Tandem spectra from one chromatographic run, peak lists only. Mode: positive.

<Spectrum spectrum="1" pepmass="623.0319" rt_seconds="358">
<mass>268.0981 313.1287 331.9491 333.9500 336.1201 413.9782 455.9822 475.9831 477.9940 540.0072 540.1171 541.0098 558.0076 623.0344</mass>
<h>31 26 35 32 72 41 55 45 27 68 27 38 41 100</h>
</Spectrum>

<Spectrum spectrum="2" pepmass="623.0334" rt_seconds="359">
<mass>118.0878 167.9986 208.9547 291.9372 336.1264 413.9796 415.9718 475.9945 477.9858 490.0851 540.0034 541.0158 558.0182 623.0306</mass>
<h>15 15 15 16 38 24 27 32 48 17 100 19 19 63</h>
</Spectrum>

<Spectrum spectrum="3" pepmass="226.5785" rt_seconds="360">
<mass>92.8956 97.9910 124.0874 130.9990 138.1026 179.0605 180.0637 184.1152 185.0627 185.1141 197.0872 207.0572 212.1101 223.0492</mass>
<h>39 31 32 27 39 100 57 74 37 45 36 35 54 29</h>
</Spectrum>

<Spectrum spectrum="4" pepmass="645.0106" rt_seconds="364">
<mass>268.0980 269.0977 314.1390 334.1023 336.1201 337.1257 342.1169</mass>
<h>13 8 25 5 100 6 5</h>
</Spectrum>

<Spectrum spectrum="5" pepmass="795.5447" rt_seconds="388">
<mass>117.0920 118.0944 175.0399 244.9867 292.2228 320.1360 427.0457 522.9140 644.7673 644.9591 659.6006 680.2214 720.3917 795.5475</mass>
<h>10 10 9 9 9 8 9 7 8 8 9 8 9 100</h>
</Spectrum>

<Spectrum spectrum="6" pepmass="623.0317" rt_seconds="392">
<mass>191.9593 353.9499 393.9751 413.9682 415.9803 455.9970 475.9934 477.9883 483.0125 494.0016 540.0067 558.0107 621.4140 623.0352</mass>
<h>14 13 14 17 26 21 14 33 13 23 100 35 19 80</h>
</Spectrum>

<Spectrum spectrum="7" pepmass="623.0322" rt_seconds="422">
<mass>115.0859 170.8183 311.9446 331.9543 393.9670 411.9879 415.9764 455.9873 475.9926 477.9932 520.0087 540.0053 558.0206 623.0365</mass>
<h>29 23 30 26 36 25 34 42 42 39 27 81 27 100</h>
</Spectrum>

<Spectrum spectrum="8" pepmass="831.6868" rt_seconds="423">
<mass>184.0727 185.0817 286.1433 292.7905 292.8313 343.2151 364.2428 587.2844 624.9734 630.6265 755.9152 760.7269 771.1080 826.6442</mass>
<h>100 12 11 11 11 10 14 14 11 12 12 11 11 12</h>
</Spectrum>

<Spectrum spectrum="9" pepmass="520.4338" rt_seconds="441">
<mass>129.0315 167.0664 177.1102 180.0188 186.1810 191.0156 213.0779 220.1461 224.8845 240.9242 242.2828 243.2895 301.1345 474.2188</mass>
<h>16 11 11 10 11 11 11 16 10 10 100 14 13 10</h>
</Spectrum>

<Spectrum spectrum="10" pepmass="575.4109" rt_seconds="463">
<mass>107.0462 164.9283 178.1147 241.1439 339.3301 382.9727 390.8475 444.9218 463.9689 483.3015 525.2715 539.8038 555.4428 575.4092</mass>
<h>13 15 14 11 12 12 11 11 11 10 10 10 11 100</h>
</Spectrum>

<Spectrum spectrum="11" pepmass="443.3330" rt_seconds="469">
<mass>95.0887 115.0403 117.9582 126.0012 138.9073 169.0353 186.0890 204.9284 205.0707 260.0107 311.2495 328.1919 328.2459 443.3344</mass>
<h>10 7 11 10 10 12 12 13 7 9 9 8 9 100</h>
</Spectrum>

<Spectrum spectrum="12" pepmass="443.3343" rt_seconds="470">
<mass>85.0688 102.0906 107.0851 142.9378 149.0235 180.9110 237.1015 261.1276 282.1239 283.2636 311.2953 349.1364 441.3562 443.3342</mass>
<h>8 6 9 10 7 11 5 5 6 7 7 6 6 100</h>
</Spectrum>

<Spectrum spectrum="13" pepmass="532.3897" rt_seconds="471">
<mass>101.0209 117.0941 122.0652 141.1633 226.0967 242.0644 249.1798 266.0330 357.1528 376.9664 413.0636 459.2832 517.5275 532.3938</mass>
<h>50 42 39 39 44 37 41 35 30 35 31 40 33 100</h>
</Spectrum>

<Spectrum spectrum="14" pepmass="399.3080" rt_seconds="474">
<mass>123.1149 124.9991 160.9973 175.1607 177.1235 233.2086 251.1257 264.2661 279.0901 285.1803 325.2204 339.2160 379.3240 399.3078</mass>
<h>17 10 12 8 8 9 12 9 9 9 10 11 10 100</h>
</Spectrum>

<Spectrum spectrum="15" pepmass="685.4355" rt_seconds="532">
<mass>123.1326 135.1170 222.9451 283.1195 383.3027 400.3673 415.3246 435.1096 445.3823 547.4641 548.4716 548.5036 569.3908 685.4329</mass>
<h>13 15 14 14 12 14 12 13 12 13 13 12 13 100</h>
</Spectrum>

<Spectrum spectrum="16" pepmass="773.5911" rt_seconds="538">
<mass>125.0036 184.0735 185.0739 195.0101 219.1809 256.8280 264.2668 314.1389 339.2820 565.5364 575.5979 614.3784 654.9368 661.5976</mass>
<h>12 100 11 12 11 10 10 10 13 13 11 10 13 13</h>
</Spectrum>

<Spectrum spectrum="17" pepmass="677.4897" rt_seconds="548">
<mass>117.0898 118.0950 184.0741 204.1530 291.2224 532.9017 535.4750 537.4933 538.4917 551.3205 578.5152 607.3856 663.4548 664.4522</mass>
<h>24 14 13 25 17 14 24 14 20 18 18 23 100 16</h>
</Spectrum>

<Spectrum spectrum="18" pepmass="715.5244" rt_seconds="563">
<mass>117.0921 175.1354 184.0720 186.1250 233.1757 239.2356 282.2850 291.2158 308.2958 480.3110 575.5000 576.5010 577.5154 578.5210</mass>
<h>11 5 41 14 10 8 6 6 12 8 70 30 100 25</h>
</Spectrum>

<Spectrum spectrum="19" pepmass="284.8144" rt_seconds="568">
<mass>104.0513 146.0581 147.0680 148.0688 174.0558 175.0632 184.0774 186.0550 186.0859 187.0590 188.0691 189.0794 202.0843 214.0844</mass>
<h>9 25 16 10 15 68 17 100 12 15 32 9 19 11</h>
</Spectrum>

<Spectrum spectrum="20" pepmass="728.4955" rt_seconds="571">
<mass>115.0721 117.0948 117.1434 137.1324 184.0715 591.5278 627.5625 666.4730 685.4348 686.4412 687.4396 703.4446 726.5031 728.4997</mass>
<h>13 11 10 9 31 28 10 9 100 58 22 10 18 11</h>
</Spectrum>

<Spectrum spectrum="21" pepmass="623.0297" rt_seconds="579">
<mass>115.0856 237.2216 265.2720 351.3033 351.9604 369.3122 371.3244 393.9729 413.9787 475.9907 477.9867 540.0069 620.3610 623.0343</mass>
<h>84 42 41 47 50 52 45 60 41 43 69 68 41 100</h>
</Spectrum>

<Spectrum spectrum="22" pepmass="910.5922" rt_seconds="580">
<mass>83.0892 137.1323 162.0761 246.1457 256.8499 288.2395 311.2420 312.2621 339.3058 575.5018 576.5020 577.5112 578.5225 722.4561</mass>
<h>11 11 46 15 11 11 11 11 13 100 31 33 15 12</h>
</Spectrum>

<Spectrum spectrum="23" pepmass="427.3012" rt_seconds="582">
<mass>79.9272 83.0880 95.0886 105.0683 111.0456 116.0808 116.9734 118.9641 131.0671 149.1276 188.0721 188.9168 222.0199 427.3011</mass>
<h>18 19 16 16 16 19 16 23 17 19 20 20 16 100</h>
</Spectrum>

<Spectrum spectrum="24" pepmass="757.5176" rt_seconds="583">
<mass>117.0882 184.0736 185.1195 187.1235 264.2733 300.8346 447.2955 473.1677 591.2502 660.5896 661.6183 661.7253 755.6520 757.5215</mass>
<h>31 100 9 11 10 9 13 8 8 18 10 8 11 11</h>
</Spectrum>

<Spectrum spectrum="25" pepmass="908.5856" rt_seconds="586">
<mass>162.0762 184.0821 185.0868 242.2812 246.1481 334.0732 493.2713 575.5032 576.5040 577.5125 578.5262 664.4326 788.4808 908.5922</mass>
<h>35 17 14 31 17 15 15 100 18 53 34 17 16 15</h>
</Spectrum>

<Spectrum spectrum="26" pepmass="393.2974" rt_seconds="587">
<mass>75.9337 107.0851 121.0285 149.0240 150.0299 157.0170 167.0325 184.0859 195.0342 195.0906 196.7899 209.0812 346.3117 349.2403</mass>
<h>9 8 7 100 7 7 9 8 11 13 4 6 7 8</h>
</Spectrum>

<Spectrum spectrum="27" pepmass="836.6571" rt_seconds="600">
<mass>98.0698 117.0941 155.0108 184.0706 185.0774 201.0062 327.9616 339.0003 424.7236 471.2804 509.1593 717.6729 822.4656 836.6563</mass>
<h>10 11 10 39 10 10 10 10 10 10 11 11 11 100</h>
</Spectrum>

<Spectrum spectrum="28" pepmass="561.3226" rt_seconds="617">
<mass>136.1216 181.0845 196.1236 219.1708 281.2976 282.2784 283.2844 299.3064 309.3293 310.3087 515.3113 515.3553 559.3741 561.3230</mass>
<h>11 12 12 14 12 100 19 17 24 70 16 13 48 20</h>
</Spectrum>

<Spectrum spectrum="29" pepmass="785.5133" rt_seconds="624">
<mass>87.0445 184.0727 200.1222 203.1267 229.1442 233.1745 258.1631 261.1685 319.2132 417.2530 617.5099 618.5126 689.6486 785.5159</mass>
<h>36 23 67 64 22 37 42 35 20 33 44 30 20 100</h>
</Spectrum>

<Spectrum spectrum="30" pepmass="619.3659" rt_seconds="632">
<mass>213.1162 229.9782 242.2874 264.2696 282.2790 415.9656 416.9516 455.9973 475.9924 540.0062 541.0162 559.5084 617.4910 619.3719</mass>
<h>23 25 24 60 23 27 28 26 30 66 23 27 23 100</h>
</Spectrum>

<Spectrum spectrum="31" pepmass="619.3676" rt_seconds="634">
<mass>166.0841 264.2733 283.2769 393.9654 415.9748 475.9934 477.9910 540.0024 558.0170 559.5130 573.3563 616.5656 617.8377 619.3694</mass>
<h>19 100 36 22 28 18 19 48 20 27 27 28 18 84</h>
</Spectrum>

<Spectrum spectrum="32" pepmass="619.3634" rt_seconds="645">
<mass>68.9050 83.0836 121.0894 253.2780 262.2540 264.2710 282.2791 353.9542 381.3194 456.0003 475.9954 540.0038 573.3613 619.3692</mass>
<h>28 28 29 26 25 100 40 25 28 28 35 50 25 68</h>
</Spectrum>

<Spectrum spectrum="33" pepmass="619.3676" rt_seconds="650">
<mass>228.2124 231.0620 264.2677 282.2807 322.9704 400.7267 455.9877 477.9862 503.4397 540.0034 573.3917 616.5518 617.4617 619.3699</mass>
<h>22 25 92 23 21 21 21 63 22 61 33 21 30 100</h>
</Spectrum>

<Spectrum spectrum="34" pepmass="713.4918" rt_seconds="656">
<mass>95.0853 120.9668 135.1147 164.0071 237.2218 280.2623 339.2914 549.4841 550.4984 571.4659 573.4841 575.5031 576.5052 669.4268</mass>
<h>11 27 16 28 18 16 11 22 11 19 13 100 18 11</h>
</Spectrum>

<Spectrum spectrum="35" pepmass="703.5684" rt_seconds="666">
<mass>83.0840 95.0849 115.0766 123.1239 135.8715 184.0735 251.3119 284.2615 302.2917 305.2122 363.2570 521.3740 563.5015 579.3818</mass>
<h>11 14 14 13 11 100 14 14 13 12 11 13 25 11</h>
</Spectrum>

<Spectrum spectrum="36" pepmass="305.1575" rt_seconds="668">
<mass>104.0603 128.0468 146.0609 147.0676 162.9987 167.0667 175.0616 176.0685 186.0574 191.0900 202.0864 216.0979 287.1780 305.1556</mass>
<h>18 17 28 37 18 18 100 32 23 17 29 18 18 20</h>
</Spectrum>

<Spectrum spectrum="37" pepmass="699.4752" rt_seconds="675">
<mass>80.9455 87.0476 101.1010 121.1075 131.0357 184.0731 203.1230 216.9319 255.1588 273.2077 615.4952 641.5105 642.5099 699.4746</mass>
<h>17 19 20 20 18 100 18 18 25 18 21 19 26 20</h>
</Spectrum>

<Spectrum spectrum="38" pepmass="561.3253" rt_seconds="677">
<mass>218.9219 264.2686 281.2992 282.2785 300.3671 324.0362 440.0681 503.2886 515.3182 542.5195 558.5797 559.3867 559.5201 561.3296</mass>
<h>12 18 13 18 12 14 12 14 24 12 21 24 100 73</h>
</Spectrum>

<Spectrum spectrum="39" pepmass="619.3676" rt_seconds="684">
<mass>190.0641 230.0839 244.0514 263.0428 264.2700 282.2836 352.9769 387.2250 477.9906 540.0170 573.3441 616.5845 617.5063 619.3671</mass>
<h>25 31 23 23 46 23 21 28 22 52 37 24 23 100</h>
</Spectrum>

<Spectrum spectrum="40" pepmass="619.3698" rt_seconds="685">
<mass>105.0668 110.0931 206.8915 213.0150 262.2505 264.2690 280.2646 282.2817 331.9597 455.9845 538.4062 540.0107 617.5749 619.3668</mass>
<h>24 27 27 24 27 58 24 28 53 33 25 42 29 100</h>
</Spectrum>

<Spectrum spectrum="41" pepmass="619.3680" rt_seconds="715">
<mass>122.1070 237.2669 247.2445 252.2677 264.2667 269.9381 282.2852 302.7931 358.1078 481.9650 540.0078 573.3525 579.0136 619.3677</mass>
<h>21 24 25 42 34 21 23 23 26 24 40 29 21 100</h>
</Spectrum>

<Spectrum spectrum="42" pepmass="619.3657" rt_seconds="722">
<mass>87.0473 138.9165 191.1062 198.8949 264.2679 266.9184 282.2791 283.1996 337.0226 385.1767 558.0110 573.3559 615.5659 619.3684</mass>
<h>35 32 29 29 100 32 31 30 34 32 39 33 30 77</h>
</Spectrum>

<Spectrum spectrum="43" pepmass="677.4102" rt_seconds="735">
<mass>82.9464 204.9118 264.2700 283.2608 383.1754 396.8561 449.3989 462.1256 509.0302 673.5559 673.9222 674.6631 675.4609 677.4093</mass>
<h>16 12 17 11 12 15 11 12 13 14 15 15 12 100</h>
</Spectrum>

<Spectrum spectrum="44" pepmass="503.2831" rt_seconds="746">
<mass>135.0130 184.0391 218.8003 226.1084 298.7213 336.8842 383.1120 387.1340 399.2387 437.2144 457.2821 458.2779 500.3608 503.2841</mass>
<h>9 11 11 14 9 11 9 11 13 10 17 10 10 100</h>
</Spectrum>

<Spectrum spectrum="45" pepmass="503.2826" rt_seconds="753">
<mass>117.9559 160.9089 162.0456 179.1823 183.0641 184.9813 191.1804 241.0506 399.3217 436.9813 457.2706 458.2861 501.4593 503.2864</mass>
<h>11 11 12 13 12 11 14 12 12 11 31 15 12 100</h>
</Spectrum>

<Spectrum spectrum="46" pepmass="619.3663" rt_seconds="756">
<mass>156.1440 210.8932 218.9183 264.2719 392.3893 393.9660 496.7884 540.0454 560.5278 576.4095 616.6329 617.3898 617.5908 619.3701</mass>
<h>29 29 37 54 32 28 34 32 29 28 29 37 28 100</h>
</Spectrum>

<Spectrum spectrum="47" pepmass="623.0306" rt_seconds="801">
<mass>218.0512 237.2207 256.2294 270.9217 274.7601 351.3122 370.3149 475.9913 477.9994 540.0111 541.0151 558.0095 603.0200 623.0341</mass>
<h>29 27 39 27 29 33 30 38 28 62 31 58 29 100</h>
</Spectrum>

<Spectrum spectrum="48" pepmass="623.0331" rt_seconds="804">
<mass>115.0893 245.9300 247.9323 393.9669 395.9581 413.9871 415.9744 455.9980 476.0004 477.9896 494.6589 540.0103 558.0150 623.0319</mass>
<h>18 17 22 19 24 23 35 18 40 64 17 60 35 100</h>
</Spectrum>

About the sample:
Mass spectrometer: maXis
Preparation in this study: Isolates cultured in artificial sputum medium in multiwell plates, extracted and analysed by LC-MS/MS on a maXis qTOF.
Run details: run type: pooled QC
Study: CF Strains ASM Media
